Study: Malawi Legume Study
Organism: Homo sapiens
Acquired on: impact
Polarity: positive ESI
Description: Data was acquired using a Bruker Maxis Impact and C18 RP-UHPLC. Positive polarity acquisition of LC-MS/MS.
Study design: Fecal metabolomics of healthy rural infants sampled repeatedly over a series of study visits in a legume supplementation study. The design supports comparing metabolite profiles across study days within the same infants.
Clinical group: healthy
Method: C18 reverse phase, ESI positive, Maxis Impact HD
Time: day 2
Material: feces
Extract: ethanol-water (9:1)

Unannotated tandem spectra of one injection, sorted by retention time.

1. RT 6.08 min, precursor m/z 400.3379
```
#1 (78.0332 91)
#2 (85.0280 200)
#3 (217.8772 83)
#4 (239.2276 93)
#5 (281.2077 77)
#6 (283.2566 107)
#7 (310.1829 85)
#8 (328.8212 80)
#9 (398.3212 384)
#10 (400.3410 999)
```

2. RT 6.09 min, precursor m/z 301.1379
```
#1 (95.0862 82)
#2 (111.1143 56)
#3 (149.1071 63)
#4 (222.1126 78)
#5 (228.9493 61)
#6 (228.9756 82)
#7 (242.1234 56)
#8 (282.2778 96)
#9 (284.2905 56)
#10 (301.1367 999)
```

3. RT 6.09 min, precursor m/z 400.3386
```
#1 (85.0292 208)
#2 (133.1031 47)
#3 (228.9015 76)
#4 (251.1199 51)
#5 (299.1493 91)
#6 (339.2077 56)
#7 (369.0107 51)
#8 (398.2438 60)
#9 (398.3261 195)
#10 (400.3392 999)
```

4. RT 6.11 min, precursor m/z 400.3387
```
#1 (85.0293 957)
#2 (123.1157 48)
#3 (144.1059 124)
#4 (154.9417 51)
#5 (207.1971 55)
#6 (239.2365 67)
#7 (341.2610 104)
#8 (350.1858 50)
#9 (398.3209 270)
#10 (400.3408 999)
```

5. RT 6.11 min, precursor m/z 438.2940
```
#1 (104.1072 88)
#2 (112.0838 88)
#3 (121.0312 115)
#4 (155.0093 215)
#5 (266.2821 479)
#6 (267.2875 309)
#7 (299.2566 112)
#8 (340.9286 112)
#9 (371.9940 88)
#10 (438.2932 999)
```

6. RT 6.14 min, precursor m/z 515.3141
```
#1 (104.1074 180)
#2 (140.0688 36)
#3 (146.9842 46)
#4 (184.0682 71)
#5 (313.2700 46)
#6 (459.1928 31)
#7 (459.2455 255)
#8 (460.2500 70)
#9 (461.2606 32)
#10 (515.3169 999)
```

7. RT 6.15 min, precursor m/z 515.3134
```
#1 (86.0999 116)
#2 (104.1052 238)
#3 (184.0706 71)
#4 (256.1530 41)
#5 (313.2712 83)
#6 (459.2451 410)
#7 (460.2457 47)
#8 (496.3279 47)
#9 (513.2942 54)
#10 (515.3188 999)
```

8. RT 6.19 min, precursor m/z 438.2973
```
#1 (266.2812 389)
#2 (284.2904 92)
#3 (296.8983 69)
#4 (345.9422 107)
#5 (355.1952 69)
#6 (364.2637 149)
#7 (374.0444 79)
#8 (420.2814 92)
#9 (422.3157 82)
#10 (438.2938 999)
```

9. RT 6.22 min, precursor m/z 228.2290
```
#1 (88.0771 48)
#2 (116.9632 70)
#3 (155.9733 53)
#4 (158.9482 53)
#5 (200.1017 79)
#6 (217.1030 129)
#7 (228.2311 999)
```

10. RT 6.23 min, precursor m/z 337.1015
```
#1 (200.0331 83)
#2 (215.9921 61)
#3 (217.8210 78)
#4 (237.0017 72)
#5 (279.8892 67)
#6 (288.9734 67)
#7 (294.0103 67)
#8 (315.1276 75)
#9 (331.2130 106)
#10 (337.1041 999)
```

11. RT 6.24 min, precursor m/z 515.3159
```
#1 (86.0997 164)
#2 (104.1086 131)
#3 (139.0142 102)
#4 (146.9821 134)
#5 (334.0370 105)
#6 (341.3000 226)
#7 (354.0474 111)
#8 (459.2439 249)
#9 (513.2991 282)
#10 (515.3126 999)
```

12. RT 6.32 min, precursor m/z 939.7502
```
#1 (321.2062 77)
#2 (339.2177 388)
#3 (340.2215 88)
#4 (345.2350 116)
#5 (357.2281 453)
#6 (358.2309 71)
#7 (375.2377 220)
#8 (639.4849 999)
#9 (640.4881 386)
#10 (641.4913 98)
```

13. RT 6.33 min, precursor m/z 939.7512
```
#1 (321.2076 79)
#2 (339.2174 416)
#3 (340.2221 71)
#4 (345.2340 101)
#5 (357.2280 427)
#6 (358.2316 88)
#7 (375.2388 198)
#8 (639.4852 999)
#9 (640.4880 379)
#10 (641.4909 95)
```

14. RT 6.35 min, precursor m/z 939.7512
```
#1 (321.2068 66)
#2 (339.2195 370)
#3 (340.2212 72)
#4 (345.2357 65)
#5 (357.2288 383)
#6 (358.2320 93)
#7 (375.2386 181)
#8 (639.4847 999)
#9 (640.4893 369)
#10 (641.4949 86)
```

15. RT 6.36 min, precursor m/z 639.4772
```
#1 (321.2093 277)
#2 (337.0991 149)
#3 (339.2188 881)
#4 (340.2223 160)
#5 (357.2279 999)
#6 (358.2308 175)
#7 (375.2404 524)
#8 (376.2398 67)
#9 (441.7854 67)
#10 (461.3692 93)
```

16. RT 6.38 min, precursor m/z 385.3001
```
#1 (105.0750 545)
#2 (135.1248 726)
#3 (201.1318 563)
#4 (217.0780 636)
#5 (279.1583 545)
#6 (296.9927 726)
#7 (339.2092 944)
#8 (345.2374 545)
#9 (357.2321 999)
#10 (367.3329 636)
```

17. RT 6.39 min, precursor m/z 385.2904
```
#1 (93.0692 72)
#2 (132.0836 75)
#3 (149.1228 68)
#4 (198.1700 93)
#5 (227.1018 65)
#6 (319.0857 79)
#7 (323.2397 91)
#8 (339.2126 77)
#9 (357.2344 68)
#10 (385.2923 999)
```

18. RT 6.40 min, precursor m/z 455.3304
```
#1 (109.0989 93)
#2 (282.2719 93)
#3 (284.2673 76)
#4 (313.2697 999)
#5 (314.2732 234)
#6 (393.2457 98)
#7 (436.2788 246)
#8 (436.3181 77)
#9 (452.3054 63)
#10 (455.3306 941)
```

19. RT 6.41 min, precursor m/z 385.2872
```
#1 (85.1026 772)
#2 (159.1105 613)
#3 (164.0363 659)
#4 (181.0198 886)
#5 (184.0622 613)
#6 (265.9464 772)
#7 (321.6768 772)
#8 (322.3111 999)
#9 (339.2136 681)
#10 (372.0036 818)
```

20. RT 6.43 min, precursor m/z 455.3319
```
#1 (282.2786 130)
#2 (313.2336 145)
#3 (313.2722 999)
#4 (314.2753 322)
#5 (333.1966 98)
#6 (357.2429 100)
#7 (436.2799 254)
#8 (437.2802 165)
#9 (453.2919 100)
#10 (455.3290 754)
```

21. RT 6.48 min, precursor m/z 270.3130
```
#1 (83.0881 82)
#2 (102.0272 130)
#3 (128.0258 103)
#4 (162.1067 171)
#5 (215.0474 103)
#6 (229.1356 89)
#7 (230.1177 86)
#8 (234.2001 82)
#9 (267.1422 99)
#10 (270.3152 999)
```

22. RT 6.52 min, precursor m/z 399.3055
```
#1 (85.0312 821)
#2 (144.0968 149)
#3 (171.0536 120)
#4 (184.0695 145)
#5 (317.1939 120)
#6 (334.0539 107)
#7 (341.2679 217)
#8 (357.1906 149)
#9 (397.7446 107)
#10 (399.3053 999)
```

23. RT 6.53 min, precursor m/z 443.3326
```
#1 (111.0252 104)
#2 (195.1741 121)
#3 (203.1620 118)
#4 (229.1914 124)
#5 (410.1216 264)
#6 (428.1270 751)
#7 (440.7846 134)
#8 (441.3201 118)
#9 (441.3747 144)
#10 (443.3325 999)
```

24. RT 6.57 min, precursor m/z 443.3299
```
#1 (171.1201 60)
#2 (217.1874 62)
#3 (267.0628 79)
#4 (294.0985 60)
#5 (297.1632 58)
#6 (357.2250 64)
#7 (387.6913 73)
#8 (428.1291 158)
#9 (441.2388 73)
#10 (443.3319 999)
```

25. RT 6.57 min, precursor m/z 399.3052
```
#1 (85.0312 520)
#2 (214.0936 166)
#3 (217.0938 129)
#4 (337.1070 146)
#5 (341.2610 241)
#6 (353.9749 204)
#7 (367.9921 158)
#8 (376.8684 200)
#9 (387.2660 137)
#10 (399.3044 999)
```

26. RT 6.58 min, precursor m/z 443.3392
```
#1 (90.9791 174)
#2 (130.0523 185)
#3 (139.0741 169)
#4 (227.0005 227)
#5 (245.2280 249)
#6 (267.2323 159)
#7 (310.8817 196)
#8 (428.1357 999)
#9 (429.1320 233)
#10 (441.2844 174)
```

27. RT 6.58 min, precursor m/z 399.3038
```
#1 (84.0888 76)
#2 (85.0306 316)
#3 (116.0734 91)
#4 (199.0677 86)
#5 (299.2882 78)
#6 (339.1754 83)
#7 (347.9918 78)
#8 (366.9964 76)
#9 (387.9950 76)
#10 (399.3070 999)
```

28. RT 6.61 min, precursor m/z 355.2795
```
#1 (75.0303 79)
#2 (95.0187 62)
#3 (147.1207 54)
#4 (187.1473 54)
#5 (192.8872 56)
#6 (220.9334 58)
#7 (313.2952 81)
#8 (331.2831 56)
#9 (331.3092 133)
#10 (355.2775 999)
```

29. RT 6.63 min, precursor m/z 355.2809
```
#1 (103.0718 56)
#2 (239.9302 73)
#3 (253.9677 65)
#4 (263.2431 58)
#5 (292.8825 60)
#6 (313.2893 92)
#7 (314.1107 60)
#8 (317.0901 65)
#9 (331.3059 63)
#10 (355.2773 999)
```

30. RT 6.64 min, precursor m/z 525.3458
```
#1 (88.0420 93)
#2 (106.0506 217)
#3 (155.0100 125)
#4 (184.0713 199)
#5 (339.2819 177)
#6 (341.3028 999)
#7 (342.3003 86)
#8 (421.2639 188)
#9 (508.2933 95)
#10 (525.3470 693)
```

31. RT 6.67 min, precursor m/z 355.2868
```
#1 (85.0725 878)
#2 (90.9782 757)
#3 (105.0688 817)
#4 (121.1019 726)
#5 (183.0959 757)
#6 (246.1927 969)
#7 (264.2303 666)
#8 (295.0366 999)
#9 (330.9810 666)
#10 (334.8844 787)
```

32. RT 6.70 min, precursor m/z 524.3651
```
#1 (104.1089 100)
#2 (133.0868 105)
#3 (184.0728 999)
#4 (185.0775 82)
#5 (327.2010 478)
#6 (341.3035 649)
#7 (342.3091 146)
#8 (354.3002 89)
#9 (508.2932 148)
#10 (524.3696 618)
```

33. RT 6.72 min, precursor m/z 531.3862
```
#1 (131.0548 28)
#2 (195.0058 36)
#3 (250.9394 34)
#4 (406.1732 29)
#5 (437.1817 24)
#6 (473.2484 35)
#7 (529.2542 47)
#8 (529.2944 33)
#9 (529.3566 27)
#10 (531.3841 999)
```

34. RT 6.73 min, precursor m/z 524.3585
```
#1 (97.1031 67)
#2 (184.0720 999)
#3 (185.0727 72)
#4 (339.2856 100)
#5 (341.3005 329)
#6 (342.3044 74)
#7 (354.2967 77)
#8 (421.2650 122)
#9 (508.2963 78)
#10 (524.3661 525)
```

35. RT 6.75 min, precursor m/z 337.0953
```
#1 (80.9494 552)
#2 (85.1011 604)
#3 (149.0102 500)
#4 (203.0167 736)
#5 (214.8700 579)
#6 (271.0822 631)
#7 (292.8681 552)
#8 (295.2203 526)
#9 (298.6958 894)
#10 (309.9475 999)
```

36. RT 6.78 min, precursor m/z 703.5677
```
#1 (166.0511 51)
#2 (184.0725 999)
#3 (240.0591 39)
#4 (523.4564 42)
#5 (566.5438 74)
#6 (566.5823 51)
#7 (630.0366 45)
#8 (645.0205 51)
#9 (701.5488 45)
#10 (703.5632 124)
```

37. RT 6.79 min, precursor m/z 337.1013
```
#1 (80.9474 74)
#2 (125.0198 127)
#3 (159.1153 66)
#4 (169.0286 80)
#5 (174.0704 64)
#6 (263.0431 61)
#7 (268.2556 74)
#8 (313.2038 101)
#9 (317.1797 61)
#10 (337.1029 999)
```

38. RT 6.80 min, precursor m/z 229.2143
```
#1 (83.0892 85)
#2 (85.1031 123)
#3 (89.0612 256)
#4 (97.0681 82)
#5 (103.0738 85)
#6 (117.0889 282)
#7 (123.1197 73)
#8 (188.1803 100)
#9 (191.1694 135)
#10 (229.2139 999)
```

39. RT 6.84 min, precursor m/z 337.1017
```
#1 (113.0225 43)
#2 (114.0368 50)
#3 (128.1077 66)
#4 (152.0818 50)
#5 (175.0175 43)
#6 (191.1398 39)
#7 (267.0674 39)
#8 (289.0486 49)
#9 (335.2443 43)
#10 (337.1005 999)
```

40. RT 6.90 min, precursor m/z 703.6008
```
#1 (86.0977 51)
#2 (125.0020 92)
#3 (142.8131 62)
#4 (184.0707 999)
#5 (185.0746 44)
#6 (207.0068 61)
#7 (228.9976 44)
#8 (504.3660 59)
#9 (566.5477 44)
#10 (566.5767 48)
```

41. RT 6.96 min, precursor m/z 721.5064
```
#1 (184.0702 153)
#2 (233.9459 101)
#3 (259.0282 104)
#4 (301.8609 94)
#5 (313.2696 225)
#6 (466.7406 130)
#7 (470.2854 111)
#8 (478.9955 98)
#9 (718.3641 94)
#10 (721.5091 999)
```

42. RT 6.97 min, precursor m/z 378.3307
```
#1 (124.9913 57)
#2 (189.0608 65)
#3 (287.1372 60)
#4 (293.1743 113)
#5 (311.1869 266)
#6 (312.1964 72)
#7 (329.2001 443)
#8 (330.2025 146)
#9 (340.1911 79)
#10 (378.3313 999)
```

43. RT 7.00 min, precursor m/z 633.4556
```
#1 (144.9259 27)
#2 (159.9876 24)
#3 (238.9710 25)
#4 (267.0927 25)
#5 (275.0502 26)
#6 (351.2475 38)
#7 (400.3398 27)
#8 (452.2479 28)
#9 (631.3746 30)
#10 (633.4555 999)
```

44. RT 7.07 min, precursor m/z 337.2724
```
#1 (95.0093 510)
#2 (220.0813 574)
#3 (289.2542 510)
#4 (311.1824 553)
#5 (315.9006 617)
#6 (317.2058 999)
#7 (321.2119 617)
#8 (328.0294 595)
#9 (335.3394 532)
#10 (337.2750 914)
```

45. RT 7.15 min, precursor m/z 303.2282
```
#1 (107.0491 117)
#2 (133.1000 85)
#3 (137.1303 91)
#4 (148.0347 104)
#5 (149.1281 133)
#6 (171.1240 91)
#7 (243.1178 91)
#8 (287.2433 189)
#9 (299.2144 111)
#10 (303.2282 999)
```

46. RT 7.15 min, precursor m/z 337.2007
```
#1 (97.1024 261)
#2 (181.0618 466)
#3 (189.0033 500)
#4 (189.1559 329)
#5 (191.0002 568)
#6 (225.0390 261)
#7 (291.1923 295)
#8 (292.2664 375)
#9 (333.1532 284)
#10 (337.1982 999)
```

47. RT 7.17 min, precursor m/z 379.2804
```
#1 (155.9825 37)
#2 (177.0494 57)
#3 (199.0113 59)
#4 (230.9910 39)
#5 (292.9695 37)
#6 (293.1407 59)
#7 (337.2016 96)
#8 (377.2351 35)
#9 (377.3076 92)
#10 (379.2783 999)
```

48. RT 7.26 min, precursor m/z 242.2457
```
#1 (130.9698 874)
#2 (176.9602 719)
#3 (197.9388 843)
#4 (219.9883 531)
#5 (225.1878 624)
#6 (242.2426 999)
```

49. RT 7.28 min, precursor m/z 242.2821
```
#1 (131.0811 92)
#2 (141.0662 73)
#3 (210.1373 102)
#4 (212.1438 145)
#5 (242.2853 999)
```

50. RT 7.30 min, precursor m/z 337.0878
```
#1 (84.9643 769)
#2 (135.0788 807)
#3 (199.0265 769)
#4 (270.0028 923)
#5 (272.8765 807)
#6 (278.0816 961)
#7 (280.9449 884)
#8 (291.9373 807)
#9 (309.9068 999)
#10 (335.1394 846)
```

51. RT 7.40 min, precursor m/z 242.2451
```
#1 (85.0958 110)
#2 (111.1164 77)
#3 (116.9835 66)
#4 (149.1286 60)
#5 (154.1207 60)
#6 (171.0184 44)
#7 (206.1422 58)
#8 (216.1246 52)
#9 (224.2389 88)
#10 (242.2469 999)
```

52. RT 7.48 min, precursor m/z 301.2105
```
#1 (83.0875 39)
#2 (85.1054 27)
#3 (89.0600 29)
#4 (240.2357 45)
#5 (257.2498 65)
#6 (258.2488 144)
#7 (259.2461 50)
#8 (276.2669 62)
#9 (299.3540 24)
#10 (301.2105 999)
```

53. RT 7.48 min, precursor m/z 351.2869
```
#1 (82.0683 21)
#2 (230.1531 19)
#3 (290.2168 23)
#4 (291.1613 27)
#5 (303.9962 20)
#6 (310.1474 22)
#7 (327.1513 21)
#8 (349.2639 22)
#9 (349.3005 22)
#10 (351.2881 999)
```

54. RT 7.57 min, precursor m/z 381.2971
```
#1 (130.9983 38)
#2 (174.9890 31)
#3 (176.9828 60)
#4 (338.3368 54)
#5 (339.1728 45)
#6 (340.1802 35)
#7 (341.1821 39)
#8 (357.1956 103)
#9 (359.1978 35)
#10 (381.2953 999)
```

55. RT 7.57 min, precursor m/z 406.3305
```
#1 (184.0705 69)
#2 (271.0925 43)
#3 (311.2734 46)
#4 (339.2242 127)
#5 (347.3050 61)
#6 (357.2218 64)
#7 (360.3206 129)
#8 (361.3210 54)
#9 (404.3036 92)
#10 (406.3285 999)
```

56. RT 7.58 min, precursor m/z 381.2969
```
#1 (174.9880 121)
#2 (185.0110 136)
#3 (189.0089 160)
#4 (200.9962 115)
#5 (303.2949 154)
#6 (338.3411 220)
#7 (340.1888 199)
#8 (357.1877 199)
#9 (359.1895 169)
#10 (381.2962 999)
```

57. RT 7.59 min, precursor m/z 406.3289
```
#1 (184.0738 70)
#2 (223.0444 51)
#3 (234.9764 59)
#4 (264.2668 79)
#5 (311.8420 61)
#6 (339.2163 131)
#7 (348.2736 49)
#8 (360.3214 184)
#9 (385.2534 65)
#10 (406.3308 999)
```

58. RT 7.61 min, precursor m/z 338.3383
```
#1 (125.0031 595)
#2 (153.1652 666)
#3 (170.1890 642)
#4 (174.9836 737)
#5 (189.0107 999)
#6 (203.0172 737)
#7 (258.1272 642)
#8 (279.1407 666)
#9 (324.3472 595)
#10 (338.3431 642)
```

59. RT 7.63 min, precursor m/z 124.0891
```
#1 (81.0701 77)
#2 (83.0644 53)
#3 (84.0606 57)
#4 (96.0473 48)
#5 (124.0866 999)
```

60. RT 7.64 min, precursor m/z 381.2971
```
#1 (184.0759 28)
#2 (188.9953 50)
#3 (190.9994 25)
#4 (199.0232 51)
#5 (242.8457 34)
#6 (339.1815 172)
#7 (340.1876 38)
#8 (341.1884 44)
#9 (357.2010 84)
#10 (381.2949 999)
```
